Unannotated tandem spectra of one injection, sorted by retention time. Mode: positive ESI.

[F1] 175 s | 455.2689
m/z 321.2095 → 19, 339.2201 → 100, 353.2365 → 6, 357.2324 → 15, 381.2680 → 6, 395.2452 → 22, 414.2702 → 5, 455.2668 → 79

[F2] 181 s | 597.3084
m/z 59.0628 → 11, 59.0767 → 2, 219.1747 → 2, 283.1731 → 2, 287.1365 → 1, 341.1570 → 1, 403.2041 → 3, 451.3715 → 1, 455.0987 → 1, 455.1339 → 16, 468.1299 → 1, 468.2841 → 1, 468.3054 → 2, 468.3456 → 22, 468.3908 → 10, 473.1419 → 6, 537.2025 → 1, 537.2811 → 14, 555.2930 → 6, 562.4839 → 7, 580.3811 → 1, 597.3033 → 100

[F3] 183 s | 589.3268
m/z 59.0626 → 43, 119.0858 → 2, 133.0650 → 1, 263.1273 → 6, 307.1180 → 2, 397.1979 → 4, 411.1768 → 3, 531.2703 → 52, 576.3311 → 16, 589.3243 → 100

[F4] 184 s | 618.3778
m/z 88.0764 → 4, 88.1129 → 57, 119.0865 → 6, 133.0635 → 2, 161.1311 → 2, 263.1257 → 3, 397.2016 → 3, 411.1789 → 2, 531.2715 → 25, 559.1705 → 7, 573.3137 → 3, 576.3265 → 2, 589.3253 → 69, 616.1857 → 1, 618.3777 → 100

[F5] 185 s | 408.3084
m/z 57.0706 → 4, 81.0177 → 5, 81.0262 → 4, 149.0223 → 69, 150.0897 → 3, 167.0325 → 18, 178.1208 → 6, 192.1341 → 6, 195.1223 → 12, 221.1748 → 12, 236.1620 → 12, 250.1758 → 34, 266.1747 → 10, 278.2052 → 3, 279.1581 → 8, 284.2596 → 3, 284.2936 → 100, 362.3004 → 11, 391.2805 → 19, 391.3172 → 5, 406.2973 → 9, 408.3088 → 26

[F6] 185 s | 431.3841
m/z 128.1041 → 8, 165.0897 → 23, 175.1524 → 15, 181.1593 → 19, 193.1593 → 14, 198.1837 → 12, 211.1745 → 5, 226.1798 → 8, 228.1945 → 32, 236.1637 → 9, 236.1898 → 7, 237.1234 → 7, 238.1699 → 7, 244.1904 → 44, 250.1763 → 20, 250.1886 → 9, 284.2904 → 23, 391.2849 → 31, 408.3065 → 33, 411.2822 → 12, 411.3026 → 19, 431.3836 → 100

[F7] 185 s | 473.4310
m/z 59.0672 → 7, 59.0807 → 10, 88.0805 → 24, 88.1134 → 100, 149.1101 → 4, 220.1789 → 19, 226.1784 → 5, 228.1866 → 39, 312.2919 → 6, 431.3378 → 7, 431.3825 → 93

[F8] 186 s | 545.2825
m/z 119.0854 → 2, 133.1063 → 3, 165.0293 → 6, 165.1195 → 4, 183.0410 → 16, 184.0735 → 26, 184.0896 → 4, 229.0019 → 38, 339.2865 → 6, 379.1052 → 7, 435.1678 → 100, 473.2696 → 6, 485.2141 → 2, 486.2631 → 4, 504.3352 → 9, 522.3551 → 97, 522.4183 → 6, 545.2809 → 47

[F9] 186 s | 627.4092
m/z 219.1737 → 24, 498.1454 → 2, 557.1627 → 20, 616.1736 → 100, 627.4100 → 13

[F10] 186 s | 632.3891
m/z 102.1272 → 8, 219.1737 → 81, 382.1691 → 6, 433.3850 → 7, 434.3871 → 12, 435.1662 → 6, 498.1475 → 15, 531.2686 → 5, 532.2784 → 7, 533.2697 → 5, 542.1343 → 11, 557.1571 → 21, 572.1692 → 7, 573.1766 → 8, 587.3291 → 5, 614.1547 → 8, 615.1863 → 6, 616.1747 → 100, 627.3693 → 10, 627.4033 → 33, 627.4357 → 17, 630.3459 → 6

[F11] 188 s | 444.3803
m/z 59.0625 → 9, 184.0736 → 4, 275.2592 → 8, 315.1796 → 4, 323.2293 → 4, 324.2288 → 12, 330.2463 → 3, 341.2354 → 29, 342.2398 → 100, 346.2331 → 5, 359.2470 → 20, 360.2503 → 62, 361.2792 → 3, 367.2811 → 12, 374.2629 → 3, 384.2537 → 21, 384.2889 → 4, 402.2592 → 9, 402.2958 → 9, 412.3188 → 5, 427.3076 → 4, 444.3822 → 19

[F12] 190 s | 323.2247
m/z 56.9654 → 1, 56.9734 → 1, 56.9787 → 2, 71.9525 → 9, 84.0788 → 2, 84.9690 → 5, 119.0140 → 4, 127.0963 → 2, 139.0061 → 6, 233.1041 → 3, 261.1342 → 7, 277.1401 → 9, 285.1648 → 21, 302.1487 → 5, 302.3007 → 45, 323.2218 → 100

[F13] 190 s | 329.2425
m/z 130.1570 → 7, 137.0251 → 2, 153.0731 → 4, 168.0566 → 3, 215.0682 → 2, 233.0380 → 3, 243.2347 → 3, 251.0415 → 3, 253.0016 → 5, 280.2502 → 3, 310.1671 → 3, 327.0822 → 8, 327.1916 → 3, 327.2206 → 1, 327.2874 → 39, 329.2415 → 100

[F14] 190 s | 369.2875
m/z 253.2506 → 12, 271.2631 → 4, 313.3126 → 2, 327.2878 → 81, 345.2979 → 31, 362.3270 → 3, 369.2870 → 100

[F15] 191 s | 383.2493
m/z 253.2514 → 4, 323.2240 → 17, 327.2883 → 19, 341.2356 → 100, 345.2989 → 6, 359.2461 → 58, 362.3231 → 2, 364.2532 → 2, 369.2869 → 63, 383.2545 → 59

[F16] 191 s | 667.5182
m/z 203.1431 → 3, 219.1741 → 66, 309.2093 → 3, 323.2254 → 2, 327.2198 → 9, 341.2358 → 14, 345.2317 → 8, 359.2455 → 6, 383.2462 → 3, 401.2586 → 1, 515.3162 → 2, 574.3809 → 3, 580.3743 → 3, 597.4000 → 25, 607.4949 → 15, 625.5089 → 2, 667.5176 → 100

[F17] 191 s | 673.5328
m/z 219.1747 → 2, 327.2209 → 9, 329.2425 → 100, 341.2353 → 11, 345.2312 → 10, 359.2440 → 8, 367.2804 → 18, 383.2466 → 3, 389.2651 → 6, 401.2583 → 2, 597.4000 → 4, 607.4946 → 10, 614.1827 → 4, 631.5112 → 4, 667.5164 → 63, 673.5330 → 56

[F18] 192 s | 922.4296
m/z 367.2812 → 76, 521.1379 → 2, 594.1663 → 3, 638.1550 → 6, 651.5391 → 4, 656.1670 → 62, 711.5688 → 4, 922.4293 → 100

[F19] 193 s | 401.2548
m/z 149.0232 → 100, 167.0331 → 10, 279.1588 → 14, 327.2864 → 4, 328.2917 → 3, 329.2972 → 5, 341.2318 → 9, 347.3183 → 2, 350.3045 → 9, 351.3111 → 14, 359.2457 → 7, 364.2861 → 2, 390.2539 → 2, 391.2374 → 4, 391.2885 → 34, 391.3574 → 3

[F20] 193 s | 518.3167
m/z 104.1078 → 4, 146.9808 → 6, 184.0722 → 34, 313.2781 → 3, 356.2096 → 2, 367.2796 → 2, 413.2675 → 14, 458.2367 → 2, 459.2492 → 23, 471.2567 → 40, 478.3374 → 3, 483.4140 → 3, 496.3389 → 100, 496.4171 → 2, 501.2588 → 2, 518.3241 → 74

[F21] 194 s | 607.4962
m/z 146.9814 → 2, 323.2338 → 3, 341.2357 → 11, 341.3090 → 5, 359.2493 → 11, 471.2630 → 2, 478.3290 → 3, 487.2805 → 49, 496.3509 → 3, 518.3138 → 6, 546.3542 → 100, 607.4952 → 11

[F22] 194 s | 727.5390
m/z 327.2200 → 6, 341.2354 → 4, 345.2305 → 4, 359.2443 → 3, 383.2500 → 6, 443.2676 → 22, 607.4947 → 8, 615.3404 → 5, 667.5172 → 100, 685.5289 → 3, 719.5594 → 74, 727.5375 → 10

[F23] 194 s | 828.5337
m/z 184.0729 → 9, 327.2216 → 5, 341.2368 → 4, 345.2324 → 6, 359.2477 → 3, 383.2422 → 2, 443.2666 → 10, 607.4932 → 3, 667.5164 → 49, 685.5236 → 2, 719.5599 → 11, 725.5493 → 1, 727.4484 → 1, 727.4934 → 1, 727.5438 → 4, 810.5304 → 2, 828.5375 → 100

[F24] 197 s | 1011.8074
m/z 602.3563 → 18, 635.4888 → 2, 653.5031 → 2, 667.5168 → 88, 685.5276 → 2, 727.5369 → 12, 946.6532 → 2, 951.7858 → 3, 1011.8094 → 100

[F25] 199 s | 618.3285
m/z 184.0732 → 19, 369.3332 → 2, 534.3883 → 8, 552.3981 → 61, 559.1669 → 5, 618.3283 → 100

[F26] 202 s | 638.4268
m/z 59.0630 → 18, 165.0304 → 5, 241.0597 → 4, 242.0698 → 5, 297.1274 → 5, 298.1270 → 3, 353.1893 → 12, 354.1903 → 14, 393.0943 → 8, 394.0869 → 3, 525.2104 → 3, 526.1958 → 3, 526.2180 → 6, 552.4246 → 3, 565.2415 → 3, 581.2795 → 13, 582.2804 → 52, 621.3104 → 6, 625.2932 → 3, 625.3260 → 5, 625.4308 → 100, 638.4244 → 70

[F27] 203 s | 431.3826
m/z 163.1475 → 4, 173.1313 → 4, 181.1610 → 7, 198.1834 → 3, 211.1706 → 2, 214.1747 → 2, 228.1958 → 12, 244.1925 → 10, 244.2543 → 3, 245.1763 → 5, 276.2445 → 2, 279.1171 → 2, 296.3306 → 12, 367.2551 → 2, 388.2674 → 5, 388.3949 → 100, 389.2348 → 4, 431.3835 → 63

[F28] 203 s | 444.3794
m/z 59.0624 → 87, 121.0762 → 3, 184.0730 → 3, 199.0748 → 5, 228.1968 → 3, 244.1900 → 2, 315.1815 → 5, 328.2329 → 2, 342.2351 → 3, 360.2455 → 3, 367.2515 → 3, 384.2774 → 3, 388.3925 → 5, 399.2559 → 11, 427.3050 → 18, 431.1750 → 7, 431.2457 → 15, 431.2651 → 2, 431.3115 → 12, 431.3535 → 5, 431.3875 → 34, 444.3796 → 100

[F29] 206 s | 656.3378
m/z 353.1876 → 4, 581.2775 → 6, 583.2494 → 2, 583.2845 → 4, 616.1777 → 3, 637.3184 → 62, 638.3099 → 2, 639.3145 → 100, 656.3372 → 28

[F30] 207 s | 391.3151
m/z 71.0864 → 3, 149.0233 → 100, 167.0333 → 12, 279.1583 → 5

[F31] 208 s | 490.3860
m/z 100.1127 → 7, 301.1466 → 3, 411.9468 → 2, 413.2662 → 48, 425.3228 → 100, 490.3842 → 12

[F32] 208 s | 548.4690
m/z 119.0865 → 57, 133.0674 → 14, 145.1069 → 6, 195.1382 → 4, 243.1047 → 4, 251.1985 → 28, 263.1307 → 15, 279.2320 → 37, 305.2352 → 4, 307.1125 → 6, 391.3203 → 5, 397.1976 → 13, 413.2629 → 34, 425.3239 → 100, 451.3613 → 6, 489.2755 → 4, 490.3672 → 9, 490.4095 → 4, 531.2679 → 81, 531.4398 → 44, 531.4921 → 4, 548.4628 → 33

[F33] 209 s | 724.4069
m/z 88.1126 → 19, 391.2899 → 2, 580.5391 → 3, 637.3388 → 5, 659.2912 → 10, 659.3183 → 5, 695.3588 → 100, 695.4520 → 2, 724.4033 → 66

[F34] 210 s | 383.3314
m/z 59.0610 → 2, 88.1126 → 1, 101.0579 → 1, 127.0846 → 2, 130.9331 → 1, 143.0857 → 1, 157.0997 → 2, 159.1211 → 2, 161.0998 → 1, 180.9896 → 1, 191.1753 → 2, 236.9582 → 1, 247.2572 → 2, 284.2950 → 27, 284.3239 → 1, 285.0811 → 1, 324.1943 → 3, 341.2368 → 2, 356.2887 → 28, 356.3556 → 9, 359.2453 → 4, 383.3308 → 100

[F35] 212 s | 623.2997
m/z 59.0619 → 19, 413.2688 → 3, 442.4018 → 3, 460.3813 → 3, 478.2494 → 2, 478.3874 → 100, 582.3028 → 3, 606.4080 → 3, 623.2985 → 91

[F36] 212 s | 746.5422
m/z 133.0639 → 2, 133.0836 → 1, 177.0907 → 20, 177.1117 → 2, 184.0727 → 2, 221.1170 → 1, 276.0960 → 1, 356.2934 → 5, 356.3531 → 4, 413.2678 → 13, 478.3886 → 3, 506.1926 → 1, 547.3136 → 3, 563.2074 → 2, 616.1901 → 1, 618.3011 → 1, 623.3029 → 15, 623.3826 → 4, 623.4330 → 1, 623.4561 → 1, 623.5376 → 2, 746.5406 → 100

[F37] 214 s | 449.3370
m/z 59.0621 → 100, 429.2401 → 16, 449.3343 → 39

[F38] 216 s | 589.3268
m/z 59.0624 → 33, 59.0910 → 1, 235.1469 → 2, 263.1336 → 2, 307.1152 → 2, 363.1743 → 3, 397.2133 → 2, 411.1754 → 3, 419.2415 → 1, 434.1596 → 3, 475.2984 → 3, 475.3211 → 1, 492.3876 → 3, 500.9856 → 1, 507.2568 → 1, 531.2717 → 44, 531.3123 → 1, 531.3725 → 4, 531.4274 → 3, 531.4539 → 2, 531.6686 → 2, 589.3243 → 100

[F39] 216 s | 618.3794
m/z 88.0786 → 2, 88.1125 → 26, 228.2695 → 9, 321.0367 → 2, 363.1746 → 3, 397.1984 → 4, 434.1593 → 3, 516.2172 → 3, 531.2690 → 26, 558.1633 → 3, 559.1655 → 13, 559.1820 → 5, 572.4299 → 3, 589.3234 → 80, 589.3636 → 3, 589.3851 → 2, 589.4160 → 6, 601.4178 → 11, 601.4922 → 3, 603.1583 → 3, 618.3773 → 100

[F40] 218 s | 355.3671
m/z 59.0665 → 2, 149.0574 → 3, 165.0759 → 3, 253.1779 → 3, 310.3062 → 4, 331.2217 → 3, 332.2916 → 100, 355.3677 → 32

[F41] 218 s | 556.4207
m/z 89.0590 → 1, 133.0646 → 6, 133.0850 → 4, 177.0905 → 59, 310.3087 → 2, 332.2925 → 4, 355.1748 → 2, 355.3637 → 8, 371.2200 → 21, 405.2050 → 3, 413.2542 → 1, 539.3395 → 2, 539.4088 → 4, 556.4244 → 100

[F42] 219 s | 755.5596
m/z 126.0203 → 6, 177.0897 → 8, 219.1738 → 2, 319.2409 → 3, 337.2515 → 6, 355.2617 → 6, 365.1336 → 4, 397.2902 → 3, 415.3061 → 2, 462.2663 → 23, 480.2763 → 100, 498.2861 → 55, 503.2834 → 2, 616.1797 → 2, 702.3651 → 2, 702.5103 → 63, 720.5249 → 3, 738.5323 → 36, 755.5552 → 42

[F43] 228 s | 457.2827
m/z 59.0626 → 2, 88.1115 → 2, 173.0409 → 10, 198.9941 → 2, 205.0657 → 2, 289.0979 → 17, 303.1729 → 5, 341.2422 → 14, 345.1588 → 26, 355.2473 → 4, 359.2480 → 9, 359.2698 → 4, 373.2661 → 3, 393.2092 → 2, 397.2898 → 24, 397.3206 → 3, 401.2257 → 75, 415.2741 → 2, 415.3040 → 16, 416.2780 → 10, 440.2893 → 6, 457.2857 → 100

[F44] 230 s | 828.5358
m/z 184.0727 → 11, 392.2881 → 1, 436.3384 → 1, 437.3453 → 1, 438.3459 → 1, 627.4607 → 2, 751.4505 → 3, 810.5265 → 27, 825.8902 → 1, 828.5380 → 100

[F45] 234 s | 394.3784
m/z 59.0628 → 100, 149.0232 → 7, 150.0260 → 11, 151.0291 → 12, 152.0299 → 2, 169.0396 → 2, 195.1221 → 7, 336.3257 → 4, 358.3111 → 5, 377.3241 → 2, 381.2990 → 12, 381.3820 → 36, 394.3788 → 21

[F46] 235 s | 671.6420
m/z 191.1851 → 2, 221.2314 → 2, 226.2177 → 5, 238.2210 → 4, 281.1484 → 3, 281.1768 → 2, 301.2861 → 12, 319.2972 → 53, 336.3272 → 100, 366.2054 → 2, 377.2064 → 2, 407.2604 → 2, 414.2771 → 2, 449.2747 → 2, 449.2969 → 5, 449.3370 → 67, 449.3581 → 4, 449.3902 → 9, 485.8499 → 2, 611.3907 → 4, 654.5142 → 3, 671.6456 → 48

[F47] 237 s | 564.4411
m/z 88.1151 → 1, 104.1075 → 3, 173.0907 → 1, 184.0717 → 6, 279.9710 → 1, 299.1381 → 1, 315.2028 → 1, 355.3568 → 2, 393.2849 → 1, 414.2659 → 5, 453.3344 → 4, 461.3613 → 1, 478.3278 → 3, 478.3570 → 2, 478.3946 → 2, 496.3380 → 18, 496.3716 → 14, 496.4068 → 2, 504.2296 → 1, 546.4228 → 1, 547.5336 → 1, 564.4374 → 100

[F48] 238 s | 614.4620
m/z 133.0639 → 3, 177.0896 → 38, 414.2611 → 1, 415.2284 → 6, 496.3689 → 1, 507.0515 → 1, 555.1660 → 7, 556.1661 → 1, 564.3704 → 1, 564.4338 → 34, 597.3712 → 1, 614.4601 → 100

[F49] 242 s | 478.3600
m/z 88.0758 → 3, 88.1128 → 100, 312.3253 → 14

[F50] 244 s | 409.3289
m/z 57.0712 → 2, 71.0868 → 4, 113.1328 → 3, 149.0226 → 100, 150.0261 → 49, 167.0336 → 15, 168.0376 → 7, 219.0556 → 4, 279.0920 → 6, 279.1564 → 4, 280.1599 → 9, 392.2863 → 60, 409.3280 → 42

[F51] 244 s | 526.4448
m/z 88.1131 → 40, 101.0633 → 6, 133.0833 → 10, 184.0741 → 10, 297.2795 → 7, 315.3027 → 7, 327.2006 → 15, 333.3151 → 24, 335.3360 → 6, 343.3004 → 5, 351.3242 → 38, 361.3151 → 11, 379.3185 → 6, 414.2684 → 9, 415.2684 → 43, 430.3862 → 46, 439.3413 → 64, 456.2763 → 11, 456.3141 → 4, 456.3701 → 27, 509.3009 → 6, 526.4387 → 100

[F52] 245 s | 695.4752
m/z 163.1100 → 4, 219.1730 → 100, 242.1109 → 8, 404.2191 → 4, 413.2659 → 5, 430.3878 → 2, 439.3412 → 4, 460.2803 → 3, 526.3220 → 4, 526.3813 → 11, 526.4135 → 5, 526.4424 → 8, 526.4676 → 6, 580.5281 → 7, 580.5468 → 8, 622.3912 → 3, 635.1962 → 3, 635.3725 → 2, 678.4454 → 42, 695.4664 → 55

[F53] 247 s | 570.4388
m/z 133.0651 → 6, 177.0898 → 68, 303.2912 → 3, 371.2039 → 11, 440.2849 → 2, 553.3858 → 2, 568.6005 → 1, 570.4330 → 100

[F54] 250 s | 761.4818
m/z 179.1063 → 4, 184.0725 → 3, 219.1740 → 89, 326.3410 → 9, 436.3414 → 2, 688.3970 → 3, 701.4014 → 2, 744.4593 → 10, 761.4843 → 100

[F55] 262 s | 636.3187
m/z 184.0728 → 8, 334.2424 → 6, 352.2516 → 4, 563.2347 → 3, 580.4331 → 5, 588.4484 → 16, 589.2826 → 10, 606.4508 → 98, 619.2932 → 100, 636.3214 → 10

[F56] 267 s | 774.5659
m/z 184.0724 → 21, 756.5497 → 56, 774.5568 → 100

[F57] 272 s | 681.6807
m/z 303.3032 → 12, 321.3138 → 17, 338.3406 → 52, 344.3498 → 100, 681.6819 → 29

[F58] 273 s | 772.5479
m/z 184.0725 → 15, 360.3226 → 87, 435.3971 → 2, 697.6532 → 6, 772.5455 → 100

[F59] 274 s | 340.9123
m/z 255.2491 → 2, 304.3059 → 9, 305.3111 → 3, 322.3187 → 17, 323.3185 → 6, 324.3267 → 2, 338.3413 → 7, 339.3448 → 100

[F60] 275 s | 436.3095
m/z 57.0737 → 1, 71.0871 → 2, 98.9767 → 1, 113.1317 → 2, 149.0228 → 49, 167.0336 → 7, 261.1486 → 3, 279.1571 → 8, 321.3078 → 1, 338.3403 → 9, 363.1113 → 1, 376.2908 → 6, 390.2770 → 1, 391.2831 → 40, 392.2814 → 6, 394.2981 → 48, 396.2565 → 1, 396.3935 → 10, 412.3098 → 6, 419.1627 → 5, 419.3209 → 1, 436.3075 → 100

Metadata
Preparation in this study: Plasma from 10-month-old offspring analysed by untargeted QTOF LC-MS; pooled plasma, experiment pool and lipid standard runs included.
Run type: pooled QC
Study: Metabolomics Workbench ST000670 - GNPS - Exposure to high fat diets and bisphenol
